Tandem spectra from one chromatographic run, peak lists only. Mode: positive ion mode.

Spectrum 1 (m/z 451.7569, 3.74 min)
86.0915 7
173.1249 100
174.1282 7
185.0979 8
201.1203 12
237.1325 15
254.1588 26
302.1711 7
351.6998 10
352.2003 6
373.2322 12
384.2035 7
401.2270 15
449.2393 6

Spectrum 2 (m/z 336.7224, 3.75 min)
152.0784 14
159.0892 19
169.1078 27
183.1458 15
186.1400 17
197.0998 16
214.1268 39
240.1693 17
282.1926 13
299.2144 100
309.2134 13
326.2284 31
327.2116 41
328.2160 44

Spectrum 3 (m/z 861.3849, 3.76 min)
197.1265 3
504.2354 4
515.2874 4
599.6302 3
631.2840 3
632.2955 3
662.2719 3
736.9183 3
769.3408 3
802.3485 3
825.3563 3
829.5057 4
858.8577 3
861.3820 100

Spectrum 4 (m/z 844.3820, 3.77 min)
221.0858 8
415.2327 18
430.1538 16
534.7823 11
568.7662 9
599.2522 8
679.3610 8
777.7178 9
800.3809 16
830.8633 8
840.4435 9
842.3914 10
842.4398 11
844.3802 100

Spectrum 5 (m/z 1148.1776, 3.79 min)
329.2093 15
450.2372 10
542.7548 10
764.4329 13
788.9481 12
957.3311 11
970.1322 16
985.6774 14
992.8096 13
1089.2438 16
1107.3561 14
1123.8175 11
1131.8890 12
1148.1676 100

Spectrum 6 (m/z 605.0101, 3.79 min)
86.0911 19
129.1012 23
202.1091 12
203.1354 17
215.1384 19
226.1192 22
229.1181 15
279.1321 12
499.3375 13
531.9609 13
560.3228 16
602.8054 19
603.2986 32
605.0113 100

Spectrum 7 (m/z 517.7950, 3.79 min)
101.0686 16
120.0783 28
129.0966 24
171.1050 21
173.1256 100
201.0842 51
201.1221 29
202.0874 22
229.1510 24
284.1944 18
456.2221 17
473.2665 18
481.3121 19
499.3226 16

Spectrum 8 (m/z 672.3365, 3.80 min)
115.0813 13
120.0768 100
130.0612 48
136.0708 64
140.0777 12
159.0869 74
170.0576 14
191.1134 29
211.1452 12
215.1388 12
325.1609 16
415.2290 15
485.2955 12
669.4867 14

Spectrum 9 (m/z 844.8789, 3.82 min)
843.1227 53
843.3745 100
844.8871 6

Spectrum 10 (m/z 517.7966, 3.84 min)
90.0489 11
102.0502 33
120.0766 64
121.0800 11
129.0980 19
173.1255 99
177.1005 12
201.0843 100
201.1213 57
219.0960 18
228.1686 21
361.2209 17
389.2170 12
499.3243 13

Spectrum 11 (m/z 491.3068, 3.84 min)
102.0515 40
120.0777 40
203.1341 75
215.1343 57
235.1440 28
256.1274 37
263.1386 100
284.1259 60
285.1229 29
323.1289 33
411.2185 27
436.2283 26
468.3606 69
481.2592 30

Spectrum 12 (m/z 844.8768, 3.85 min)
429.1426 3
602.3451 3
730.8123 4
793.8813 3
805.0811 4
833.3905 3
836.3439 3
837.9041 4
839.8860 3
841.3655 4
842.4514 3
843.1226 52
843.3737 100
844.8693 15

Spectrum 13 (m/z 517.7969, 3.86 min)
102.0507 25
120.0758 50
129.0974 27
173.1246 100
177.0985 11
201.0840 79
201.1206 40
219.0951 13
228.1682 13
300.1890 13
361.2243 12
370.2451 17
389.2162 14
499.3193 16

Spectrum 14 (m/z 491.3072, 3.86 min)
86.0918 33
110.0658 18
120.0749 22
155.0760 39
182.0744 18
203.1375 93
263.1348 30
284.1211 100
383.2797 21
384.2824 19
390.2328 19
397.2061 28
468.3630 58
486.2597 30

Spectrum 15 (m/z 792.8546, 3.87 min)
229.1520 100
230.1529 15
332.1896 6
460.1632 7
508.2227 6
559.2324 10
560.2306 8
699.2488 12
699.3001 6
724.8672 7
742.3767 6
789.4061 18
789.8862 8
790.4113 11

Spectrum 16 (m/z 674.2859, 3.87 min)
120.0770 21
136.0687 11
159.0909 11
191.1193 11
217.1139 10
263.1361 100
264.1359 10
267.1264 13
279.1143 11
509.2080 11
670.1060 12
671.8397 9
672.3319 11
674.2842 14

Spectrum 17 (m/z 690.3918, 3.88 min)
201.1201 32
228.1344 25
229.1114 23
231.1676 35
357.1753 100
456.2433 62
457.2570 31
575.3068 26
575.8122 21
681.3817 20
683.3593 23
687.3849 31
688.3836 20
690.3959 25

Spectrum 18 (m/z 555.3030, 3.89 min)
86.0908 27
187.1446 19
203.1344 34
215.1355 100
235.1185 35
243.1264 27
398.1798 21
431.2291 24
440.2354 53
454.2321 24
454.7352 21
470.2964 31
477.2448 32
510.7794 30

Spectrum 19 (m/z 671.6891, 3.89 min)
120.0756 6
166.0790 6
187.1072 5
212.1351 12
263.1373 100
264.1417 10
323.1681 6
324.1717 5
486.2086 4
585.2910 5
586.2959 7
646.3983 4
655.6962 6
667.1038 4

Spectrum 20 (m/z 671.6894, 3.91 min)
212.1398 4
263.1366 100
264.1404 17
295.1743 5
323.1706 13
412.2323 3
457.2707 7
488.2330 3
509.6076 3
585.3032 6
586.3077 3
587.3134 4
666.3643 4
669.3263 4

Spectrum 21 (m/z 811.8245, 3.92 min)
229.1488 66
254.1484 15
415.2361 15
630.9849 13
631.1752 14
703.8874 14
715.3138 14
727.7098 21
751.8649 15
798.3181 14
804.3328 31
809.8873 14
810.1264 16
811.8239 100

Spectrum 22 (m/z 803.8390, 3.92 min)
121.0657 5
173.1057 5
229.1525 100
230.1556 29
279.1305 6
280.1356 10
437.2409 6
544.7519 5
621.3629 5
787.3730 6
792.8511 5
801.3630 6
802.0632 8
803.8401 14

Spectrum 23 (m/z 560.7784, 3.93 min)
132.0971 35
186.0810 19
213.0862 22
223.1050 72
224.1079 18
231.1669 39
251.0998 47
287.1346 26
370.1703 21
380.1405 100
381.1540 21
398.1665 76
399.1712 29
497.2387 58

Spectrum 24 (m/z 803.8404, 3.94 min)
84.0396 12
137.0793 12
148.0646 15
229.1529 100
230.1555 16
389.1273 12
430.1987 11
437.2520 17
550.3373 15
606.1748 13
640.3906 18
737.9854 12
787.3248 11
801.4545 17

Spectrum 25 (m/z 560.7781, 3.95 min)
86.0897 34
132.0956 58
201.1186 29
223.1045 84
231.1642 24
251.1007 79
270.1039 18
287.1323 34
316.1481 18
380.1485 100
381.1463 44
398.1682 58
452.2209 20
493.2229 40

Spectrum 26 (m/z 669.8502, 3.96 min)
120.0770 30
166.0797 11
227.0996 12
242.1505 10
263.1344 100
313.1512 33
314.1553 10
323.1757 16
499.7689 12
539.2456 25
540.2584 19
559.2663 13
660.9587 9
669.8438 26

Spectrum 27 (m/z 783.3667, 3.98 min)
183.1471 63
211.1406 63
318.1788 11
369.1400 90
370.1420 18
371.1402 12
415.2339 100
416.2357 17
421.1726 8
449.1681 6
466.1928 47
467.1942 7
551.2791 24
579.2783 32

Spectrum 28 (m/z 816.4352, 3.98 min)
229.1610 14
232.1665 9
259.1042 12
341.2204 20
342.2484 10
438.2356 10
566.3266 9
648.2820 10
701.3458 17
701.8548 13
750.8779 20
751.8865 10
814.1540 9
816.4351 100

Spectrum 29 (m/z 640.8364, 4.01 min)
86.0937 16
120.0755 29
129.0946 11
132.0996 11
216.0950 13
229.1127 14
229.1566 22
242.1463 13
263.1371 100
264.1389 26
525.6279 14
585.2948 19
638.0311 13
638.3781 14

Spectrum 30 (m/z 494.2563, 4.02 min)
86.0933 25
110.0660 48
136.0707 38
155.0787 34
197.0991 36
203.1353 35
208.0688 26
225.0951 100
226.0984 24
235.1172 47
240.1686 29
372.1658 43
424.7035 83
425.2062 24

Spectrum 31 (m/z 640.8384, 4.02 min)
86.0908 8
120.0774 17
132.0985 14
215.1348 10
226.1160 8
229.1529 26
257.1649 7
263.1375 100
264.1383 14
454.2473 11
521.2639 9
533.3084 12
585.2922 16
635.5798 8

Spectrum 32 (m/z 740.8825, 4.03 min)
208.0672 9
225.0999 12
229.1542 9
258.1016 9
376.1897 9
470.3010 18
501.2112 10
512.3198 10
584.8195 16
612.3364 11
635.8470 13
696.8578 12
732.3908 10
740.8798 100

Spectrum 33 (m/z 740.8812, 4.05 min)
118.0841 11
197.1051 11
215.1344 22
229.1539 12
292.0981 13
352.1659 14
432.2287 11
639.8227 12
641.3578 12
672.4136 15
696.3517 18
697.3790 12
739.1606 12
740.8840 100

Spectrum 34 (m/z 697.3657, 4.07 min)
120.0750 30
242.1401 21
285.1349 33
333.0891 23
381.2502 20
462.7353 20
470.2612 29
470.3008 27
583.3594 24
596.2921 22
628.3546 39
652.8452 28
695.3908 32
697.3604 100

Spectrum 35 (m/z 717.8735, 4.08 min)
126.0531 8
136.0692 8
200.1337 12
228.1324 9
263.1375 100
323.1743 14
470.2397 8
522.7678 9
585.2985 25
586.3049 13
628.2976 10
703.8024 11
716.0206 12
716.3383 16

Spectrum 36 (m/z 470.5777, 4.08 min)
110.0648 34
136.0700 30
167.0868 18
197.1002 23
197.1234 15
208.0672 33
225.0948 100
235.1172 37
277.1125 16
318.1460 16
381.6922 16
410.7052 21
424.6983 53
425.2130 24

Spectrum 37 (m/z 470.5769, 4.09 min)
86.0905 52
110.0649 55
132.0965 100
166.0614 28
197.1022 39
207.1218 26
225.0986 69
235.1151 41
240.1700 35
372.1714 34
410.7057 33
411.2023 30
424.7028 43
425.2051 29

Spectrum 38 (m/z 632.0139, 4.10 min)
120.0761 14
130.0805 14
136.0717 13
147.1092 49
187.0728 17
189.0780 16
229.1555 24
230.1165 17
251.1514 16
261.1681 13
278.1557 21
535.3107 19
601.2163 15
632.0108 100

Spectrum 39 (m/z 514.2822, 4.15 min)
171.1083 55
186.1747 54
187.0662 51
197.1296 63
200.1379 66
203.1003 64
254.1634 63
255.1468 57
284.2007 100
301.1765 48
302.1571 72
373.2344 67
480.8962 59
512.7573 51

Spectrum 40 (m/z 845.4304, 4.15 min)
276.1281 35
282.1820 28
316.1570 21
415.2628 93
519.2300 24
562.3118 32
739.0829 21
776.8196 25
777.8851 32
787.3802 30
794.5603 24
815.1500 23
827.0780 22
845.4382 100

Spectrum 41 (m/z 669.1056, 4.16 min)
86.0911 22
143.1141 40
147.0721 25
171.1109 36
175.0691 26
217.1155 100
218.1167 23
270.1444 35
288.1537 21
288.2080 15
306.2147 17
611.4232 42
612.4220 25
669.1064 18

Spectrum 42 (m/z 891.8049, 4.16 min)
217.1169 15
332.1418 15
639.7579 11
661.8254 9
677.3118 11
687.7804 9
715.7332 9
729.8069 12
757.3399 16
779.3614 9
791.8612 11
827.9341 11
842.7700 10
891.8116 100

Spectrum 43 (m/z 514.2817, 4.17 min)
86.0933 37
120.0806 29
143.1123 22
171.1103 52
203.0977 31
227.1743 21
231.1612 33
239.1803 22
284.1946 100
285.1996 26
302.1594 26
312.1545 33
369.2923 22
397.2791 29

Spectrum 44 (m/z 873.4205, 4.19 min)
215.1391 10
231.1650 10
273.0656 13
388.0956 30
473.1935 32
483.1666 13
501.1874 62
502.1846 21
572.2218 100
573.2225 40
643.2589 88
644.2652 16
756.3420 32
855.4078 11

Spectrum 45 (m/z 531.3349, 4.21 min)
86.0903 26
127.0806 20
129.0980 49
143.1188 18
187.1429 100
188.1501 23
215.1359 41
233.1477 20
267.1132 18
268.1266 19
369.2171 20
382.2397 21
456.2499 25
497.3202 21

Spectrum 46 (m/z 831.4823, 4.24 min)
215.1363 77
316.1520 52
429.2319 40
486.2547 51
584.8192 100
585.3234 47
614.3478 35
615.3510 29
643.3712 28
665.3636 35
696.3938 32
714.4001 33
800.4321 53
831.4843 30

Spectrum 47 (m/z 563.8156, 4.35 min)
86.0909 71
118.0829 41
197.1228 38
225.1202 38
254.1548 45
294.1432 94
302.1708 87
312.1499 89
343.2025 44
379.2365 100
397.2425 100
399.2444 42
407.2325 52
449.2504 54

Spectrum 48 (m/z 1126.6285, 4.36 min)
226.1124 5
298.1338 4
366.1406 4
729.3962 4
832.5693 4
880.5931 5
889.6159 3
927.5940 5
953.9739 5
1014.0872 3
1079.0370 4
1079.9561 5
1093.5927 4
1126.6234 100

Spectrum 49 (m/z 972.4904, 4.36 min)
256.1639 17
279.1324 22
473.1886 17
501.1859 36
502.1859 15
572.2163 75
573.2186 19
643.2580 100
644.2567 34
756.3406 83
757.3411 22
758.3433 17
855.4093 70
856.4042 28

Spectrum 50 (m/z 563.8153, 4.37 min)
86.0905 35
173.1267 89
197.1282 53
225.1249 62
254.1576 39
294.1461 53
302.1700 56
312.1551 100
351.6994 41
373.2364 32
379.2320 69
397.2400 66
401.2257 47
407.2264 52

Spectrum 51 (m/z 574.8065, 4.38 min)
86.0902 3
123.1143 2
324.1440 3
397.2336 3
407.2210 3
408.2371 4
516.2710 3
525.2674 17
525.7745 6
526.2590 4
553.7818 3
559.7881 4
563.7985 2
574.8057 100

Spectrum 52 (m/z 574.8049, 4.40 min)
129.0944 4
132.1045 4
197.1205 6
237.1309 4
254.1597 6
312.1522 7
388.8624 4
429.5271 4
523.5146 4
525.2672 32
525.7735 11
559.7922 5
560.2921 4
574.8048 100

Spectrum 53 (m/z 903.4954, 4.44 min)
279.1719 13
342.2014 13
343.1975 10
441.2854 28
477.2741 32
489.2693 13
588.3344 37
589.3414 25
822.4485 10
836.3378 11
843.4656 10
886.0068 10
899.7633 10
903.5005 100

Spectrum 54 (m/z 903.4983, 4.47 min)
120.0752 7
267.1713 8
342.2047 24
442.2839 7
477.2680 10
478.2693 15
489.2804 11
554.2073 9
588.3444 13
687.8486 8
769.3575 8
769.7855 7
844.4706 9
903.4990 100

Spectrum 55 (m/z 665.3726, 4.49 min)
101.0667 12
173.1231 100
201.1203 67
212.1000 14
231.1647 15
260.1929 19
279.1671 12
288.1552 13
332.1584 14
428.2857 57
442.2709 12
589.3142 18
591.3599 21
627.3359 14

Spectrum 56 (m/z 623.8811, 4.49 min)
173.1219 3
187.1405 11
215.1354 7
268.1310 2
302.1747 2
540.0009 3
570.3792 2
578.8422 2
579.2946 2
622.0284 100

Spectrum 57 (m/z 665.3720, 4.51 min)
136.0719 17
173.1266 100
201.1204 41
229.1489 13
282.1776 14
428.2828 35
442.2711 23
472.2495 16
488.2489 16
587.3163 21
589.8010 12
591.3464 38
592.3555 16
659.0278 12

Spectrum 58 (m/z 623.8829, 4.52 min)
86.0911 4
143.1106 2
185.0851 3
187.1396 18
188.1436 6
215.1366 6
243.1335 2
270.1433 2
302.1732 5
357.1773 4
456.2396 3
565.8632 3
622.0292 100
623.8794 2

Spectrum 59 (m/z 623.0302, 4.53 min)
120.0751 16
129.0952 17
187.1399 90
199.1741 21
230.1115 16
252.1340 20
284.1939 20
302.1672 16
393.9685 17
428.2571 16
475.9949 20
477.9868 31
540.0057 100
623.0302 69

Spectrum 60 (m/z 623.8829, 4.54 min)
132.0975 2
187.1461 10
215.1383 4
229.1526 2
247.1076 2
540.0073 2
622.0303 100

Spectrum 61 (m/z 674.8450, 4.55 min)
120.0734 9
173.1272 12
181.0932 10
263.1389 100
303.1743 9
427.2251 10
519.2498 10
529.0341 10
550.0707 10
623.0423 12
648.1588 9
652.2890 15
654.3444 11
672.6878 13

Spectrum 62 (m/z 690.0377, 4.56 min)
136.0713 15
215.1366 100
216.1378 22
227.1723 14
324.1940 11
342.2024 11
456.2469 13
509.2237 12
582.5685 13
585.3068 19
604.3317 11
634.8290 11
655.8839 12
690.0349 15

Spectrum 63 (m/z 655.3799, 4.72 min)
86.0907 18
129.0958 23
212.1047 31
246.0973 17
359.1726 85
360.1826 27
425.2369 17
442.2666 100
444.2647 25
455.2376 18
472.2619 53
473.2654 24
571.3194 36
622.3624 39

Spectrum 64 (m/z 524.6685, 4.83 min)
106.0612 12
160.0389 100
162.0342 15
191.0773 9
192.0422 10
284.1563 9
296.1324 17
333.0925 23
334.1012 12
350.1129 10
381.1603 10
393.1592 9
507.5082 8
521.7770 11

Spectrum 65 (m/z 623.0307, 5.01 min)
105.9819 16
110.0688 15
129.0986 25
167.9984 15
212.0723 13
238.1551 17
393.9611 21
416.9753 17
475.9975 17
477.9891 62
540.0128 100
558.0140 25
559.0312 15
623.0285 64

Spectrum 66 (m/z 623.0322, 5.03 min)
196.1089 9
311.9413 13
346.2143 9
358.9306 10
393.9683 18
400.1055 10
457.9845 15
475.9938 10
477.9805 15
486.1903 10
540.0047 74
558.0179 13
605.6705 11
623.0319 100

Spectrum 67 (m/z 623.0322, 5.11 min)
116.0456 16
351.9594 17
373.9583 19
388.8868 17
393.9738 45
448.2718 17
448.8222 16
455.9812 17
475.9862 16
477.9881 35
502.3231 17
540.0042 100
541.0153 20
623.0311 86

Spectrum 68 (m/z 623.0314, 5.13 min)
159.0860 15
168.0358 16
252.9137 15
269.9382 16
273.0973 16
291.9367 16
360.8942 16
413.9813 16
455.9846 31
477.9820 40
526.2881 16
540.0090 92
558.0197 27
623.0317 100

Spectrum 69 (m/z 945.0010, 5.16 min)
274.0929 36
277.1208 45
583.2044 43
695.1670 60
741.7569 37
743.9192 37
771.6166 36
839.3778 43
853.4582 37
853.8423 39
891.3748 37
942.3848 36
942.8011 51
945.0044 100

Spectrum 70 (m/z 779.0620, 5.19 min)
86.0926 44
205.1155 75
258.1037 20
442.2315 30
548.7689 21
557.2772 42
557.7745 31
604.8153 100
605.3160 49
613.8348 23
670.3616 44
740.0285 23
773.0497 24
773.7244 20

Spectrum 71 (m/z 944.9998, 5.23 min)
252.0981 71
295.1510 71
359.1347 100
420.2180 93
450.6793 70
508.3566 68
544.7809 68
650.9998 70
678.3837 81
705.2765 79
859.0446 67
878.8791 67
880.0460 69
895.3657 78

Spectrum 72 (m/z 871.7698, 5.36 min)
175.0876 7
203.0802 10
260.1094 12
261.1077 6
345.1953 34
346.1903 6
373.1892 28
428.2318 6
476.2327 5
504.2308 15
703.3738 6
865.7739 5
866.4294 5
871.7746 100

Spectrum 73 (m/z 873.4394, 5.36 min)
171.1058 4
175.0868 10
260.1043 6
345.1936 21
346.1996 7
373.1898 26
504.2309 6
703.3707 4
717.3983 4
804.3956 5
831.4178 5
871.4366 65
871.7661 100
873.4366 7

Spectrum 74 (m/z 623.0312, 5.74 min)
289.9408 16
333.9615 16
361.9483 16
391.9716 15
393.9629 26
413.9821 15
458.9776 14
475.9886 13
489.2592 18
540.0049 63
558.0049 22
558.2760 19
602.0140 18
623.0286 100

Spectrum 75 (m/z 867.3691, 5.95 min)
184.0673 4
200.8968 3
437.1951 7
453.1655 100
454.1710 19
455.1674 11
455.2036 3
551.1289 3
603.5325 4
604.5311 5
605.5548 8
656.8600 3
680.9439 3
780.4822 4

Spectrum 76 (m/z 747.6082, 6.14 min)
77.0289 8
109.0949 7
120.0747 14
136.0756 13
184.0713 100
249.1587 21
335.2319 7
355.2263 7
603.5263 9
604.5232 7
605.5486 25
606.5424 9
611.7188 8
685.3207 8

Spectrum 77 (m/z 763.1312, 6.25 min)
86.0895 9
159.0866 8
167.0394 8
184.0695 100
187.1517 9
203.1121 9
215.1334 25
216.1386 9
274.0931 11
451.1905 9
511.8676 9
577.5168 20
578.5200 15
760.5806 13

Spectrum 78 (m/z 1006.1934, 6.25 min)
136.0726 12
283.1264 91
284.1273 12
295.1105 13
396.1560 22
414.1664 100
415.1718 29
513.2379 30
701.2939 13
866.4681 16
910.4772 16
964.8270 18
965.1736 15
1004.5238 26

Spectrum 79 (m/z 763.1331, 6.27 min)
117.0602 17
159.0842 9
184.0700 100
187.1500 14
265.2775 10
447.2002 12
451.2193 11
577.5095 25
578.5176 12
705.0916 12
729.3593 11
739.7546 9
760.5973 17
761.6050 10

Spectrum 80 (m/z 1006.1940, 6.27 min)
136.0724 28
215.1372 17
283.1264 78
284.1248 16
295.1110 28
414.1672 100
513.2401 37
833.7695 13
866.7985 22
910.4814 26
910.8137 15
911.1470 21
965.5060 17
1004.5204 19

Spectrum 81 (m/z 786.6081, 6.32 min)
83.0827 3
184.0699 73
217.1288 3
249.2562 3
263.2310 5
265.2505 8
302.1305 3
339.2825 4
354.2992 4
475.2068 4
603.5338 17
604.5518 6
605.5500 100
606.5599 10

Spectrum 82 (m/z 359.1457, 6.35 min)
105.0276 79
149.0566 100
150.0598 15
175.0610 8
190.9416 5
209.0254 7
234.9180 7
316.9212 7

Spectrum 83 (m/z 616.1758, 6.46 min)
131.0779 4
186.1685 4
302.9393 4
338.1116 5
394.6709 4
448.7252 4
487.2260 4
498.1683 5
555.1700 6
557.1663 57
558.1669 17
559.1616 6
614.1721 6
616.1763 100

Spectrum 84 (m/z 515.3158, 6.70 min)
102.0526 5
104.1017 22
105.1033 11
165.0877 5
173.0190 5
213.0936 5
286.1260 5
313.3427 5
335.2509 5
406.7467 5
414.2111 6
459.2489 100
460.2504 13
508.2902 5

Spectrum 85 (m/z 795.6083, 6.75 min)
184.0704 100
185.0719 6
186.0692 5
266.2534 5
268.2649 4
311.1600 3
339.2841 9
353.2923 6
605.5406 13
606.5560 41
607.5477 14
608.5617 7
655.5619 5
760.2173 5

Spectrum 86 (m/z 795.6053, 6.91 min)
95.0823 4
184.0702 100
185.0737 10
186.0719 4
265.2534 5
342.3043 5
604.5302 4
605.5488 9
606.5520 26
607.5560 19
608.5641 13
655.5651 4
656.3806 4
795.6073 8

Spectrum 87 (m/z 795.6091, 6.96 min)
88.0365 3
177.1055 4
184.0688 100
184.1179 4
247.1063 3
253.1274 4
267.2700 6
410.1553 4
589.5479 3
605.5431 9
606.5504 42
607.5571 19
655.5550 7
791.6373 4

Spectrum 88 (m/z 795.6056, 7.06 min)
157.0906 3
184.0715 100
185.0755 7
194.9987 7
339.2878 8
500.1687 4
604.5286 4
605.5529 15
606.5526 23
607.5496 19
608.5626 7
653.5671 4
655.5615 5
795.6098 5

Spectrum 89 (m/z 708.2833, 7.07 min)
184.0728 19
365.1343 100
366.1368 21
367.1388 4
367.1805 2
471.6792 2

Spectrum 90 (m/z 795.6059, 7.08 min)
95.0849 3
184.0709 100
185.0744 7
339.2867 7
340.2910 7
352.3014 4
605.5525 3
606.5539 32
607.5508 21
608.5571 13
608.6420 4
721.9004 3
791.6395 3
795.6086 7

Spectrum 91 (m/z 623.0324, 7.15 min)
203.0280 24
203.0478 23
209.0726 23
283.0131 29
341.3001 46
357.0617 24
365.1399 36
419.1986 24
436.7608 25
443.2488 38
502.4774 21
516.0971 20
539.9990 36
623.0289 100

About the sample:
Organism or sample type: Homo sapiens
Mass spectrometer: maXis
Material: sputum
Extract: ethyl acetate and methanol
Clinical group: cystic fibrosis
Method: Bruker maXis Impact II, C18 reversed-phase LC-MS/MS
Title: Longitudinal CF Sputum Samples
Accession: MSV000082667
